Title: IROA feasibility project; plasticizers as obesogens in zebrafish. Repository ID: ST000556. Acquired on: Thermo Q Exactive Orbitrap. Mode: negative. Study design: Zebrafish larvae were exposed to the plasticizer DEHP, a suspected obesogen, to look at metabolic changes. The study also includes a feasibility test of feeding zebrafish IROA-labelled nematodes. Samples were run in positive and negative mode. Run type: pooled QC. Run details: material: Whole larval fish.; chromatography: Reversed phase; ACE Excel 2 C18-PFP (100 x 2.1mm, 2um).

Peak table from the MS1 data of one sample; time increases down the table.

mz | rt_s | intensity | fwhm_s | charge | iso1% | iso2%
83.036 | 543 | 1.8e4 | 22 | - | - | -
112.989 | 544 | 5.7e4 | 4 | - | - | -
99.020 | 544 | 1.5e4 | 13 | - | - | -
166.924 | 545 | 6.2e4 | 140 | - | - | -
258.916 | 545 | 2.0e4 | 139 | - | - | -
149.024 | 545 | 4.4e4 | 17 | - | - | -
185.082 | 545 | 1.6e4 | 10 | - | - | -
92.928 | 545 | 1.6e4 | 43 | - | - | -
78.958 | 546 | 1.7e4 | 2 | - | - | -
92.007 | 546 | 8.0e4 | 6 | - | - | -
90.999 | 548 | 2.5e4 | 43 | - | - | -
234.096 | 549 | 2.0e4 | 2 | 1 | 23 | -
242.114 | 549 | 2.8e4 | 2 | - | - | -
83.036 | 549 | 1.6e4 | 1 | - | - | -
243.946 | 550 | 2.0e4 | 132 | - | - | -
83.036 | 550 | 1.6e4 | 1 | - | - | -
94.980 | 551 | 1.9e4 | 17 | - | - | -
85.004 | 551 | 1.3e5 | 7 | - | - | -
251.130 | 551 | 3.1e4 | 2 | - | - | -
250.125 | 551 | 1.5e4 | 2 | - | - | -
112.989 | 552 | 5.6e4 | 6 | - | - | -
252.137 | 552 | 2.1e4 | 3 | - | - | -
112.979 | 552 | 1.8e4 | 2 | - | - | -
176.960 | 553 | 4.2e4 | 140 | - | - | -
243.124 | 553 | 7.5e4 | 2 | 1 | 12 | -
253.145 | 553 | 3.2e4 | 3 | 1 | 21 | -
271.050 | 554 | 5.2e4 | 3 | 1 | 13 | -
78.958 | 554 | 1.9e4 | 4 | - | - | -
95.025 | 554 | 1.5e4 | 35 | - | - | -
277.066 | 554 | 3.6e4 | 3 | 1 | 17 | -
84.008 | 554 | 1.7e4 | 8 | - | - | -
92.007 | 554 | 7.5e4 | 11 | - | - | -
158.978 | 555 | 1.2e5 | 141 | - | - | -
163.116 | 556 | 7.5e4 | 2 | - | - | -
440.888 | 558 | 1.8e4 | 95 | - | - | -
229.108 | 558 | 1.7e4 | 3 | - | - | -
145.087 | 559 | 7.4e4 | 10 | - | - | -
94.980 | 559 | 1.9e4 | 37 | - | - | -
92.025 | 560 | 6.6e4 | 7 | - | - | -
241.038 | 561 | 3.4e4 | 2 | - | - | -
223.028 | 562 | 2.3e4 | 2 | - | - | -
78.958 | 562 | 1.8e4 | 9 | - | - | -
199.097 | 562 | 5.5e4 | 3 | 1 | 13 | -
84.009 | 562 | 1.6e4 | 14 | - | - | -
243.124 | 563 | 3.1e4 | 2 | 1 | 10 | -
112.989 | 563 | 6.2e4 | 9 | - | - | -
300.901 | 563 | 1.8e4 | 138 | - | - | -
159.979 | 563 | 1.6e4 | 139 | - | - | -
310.930 | 564 | 8.9e4 | 139 | - | - | -
176.952 | 564 | 2.2e4 | 139 | - | - | -
226.966 | 564 | 2.0e4 | 139 | - | - | -
128.959 | 565 | 2.3e4 | 140 | - | - | -
91.030 | 565 | 1.5e4 | 39 | - | - | -
92.007 | 566 | 8.1e4 | 7 | - | - | -
92.025 | 566 | 6.6e4 | 12 | 1 | 4 | -
112.979 | 567 | 2.1e4 | 3 | - | - | -
169.087 | 568 | 3.1e4 | 6 | - | - | -
214.144 | 568 | 3.9e4 | 2 | 1 | 13 | -
255.085 | 569 | 1.5e4 | 6 | - | - | -
343.213 | 569 | 7.3e4 | 5 | 1 | 22 | -
83.036 | 569 | 1.9e4 | 32 | - | - | -
227.092 | 570 | 9.6e4 | 3 | 1 | 14 | -
129.019 | 570 | 1.6e4 | 2 | - | - | -
154.015 | 570 | 2.8e4 | 10 | - | - | -
112.989 | 571 | 5.9e4 | 5 | - | - | -
193.050 | 572 | 2.2e4 | 3 | - | - | -
221.082 | 572 | 1.5e4 | 2 | - | - | -
78.958 | 572 | 1.7e4 | 3 | - | - | -
121.030 | 573 | 7.7e4 | 7 | 1 | 4 | -
189.016 | 573 | 4.3e4 | 3 | 1 | 7 | -
92.025 | 574 | 5.7e4 | 2 | - | - | -
90.998 | 574 | 2.6e4 | 16 | - | - | -
113.016 | 575 | 1.8e4 | 30 | - | - | -
78.958 | 575 | 1.6e4 | 2 | - | - | -
243.124 | 575 | 3.9e4 | 2 | 1 | 16 | -
199.097 | 576 | 1.6e4 | 4 | - | - | -
92.025 | 577 | 6.2e4 | 5 | 1 | 4 | -
197.963 | 578 | 5.2e4 | 84 | - | - | -
78.958 | 578 | 1.7e4 | 4 | - | - | -
343.213 | 579 | 3.6e4 | 3 | 1 | 19 | -
582.882 | 581 | 1.5e4 | 83 | - | - | -
189.113 | 581 | 4.0e4 | 16 | - | - | -
199.097 | 582 | 2.1e4 | 4 | - | - | -
166.126 | 582 | 2.1e4 | 2 | - | - | -
159.103 | 582 | 1.1e5 | 3 | 1 | 9 | -
235.117 | 582 | 3.7e4 | 2 | - | - | -
227.090 | 582 | 1.7e4 | 3 | - | - | -
237.113 | 582 | 9.8e4 | 3 | 1 | 14 | -
112.998 | 582 | 7.6e4 | 16 | - | - | -
92.025 | 582 | 6.4e4 | 3 | - | - | -
145.052 | 582 | 6.0e4 | 3 | 1 | 5 | -
171.103 | 583 | 7.5e4 | 16 | 1 | 12 | -
78.958 | 583 | 1.7e4 | 7 | - | - | -
299.026 | 583 | 1.5e4 | 1 | - | - | -
92.928 | 583 | 1.8e4 | 51 | - | - | -
153.075 | 584 | 8.2e4 | 2 | - | - | -
193.090 | 584 | 3.3e4 | 4 | - | - | -
92.007 | 584 | 8.3e4 | 5 | - | - | -
144.045 | 584 | 1.5e4 | 3 | - | - | -
146.966 | 585 | 4.7e4 | 71 | - | - | -
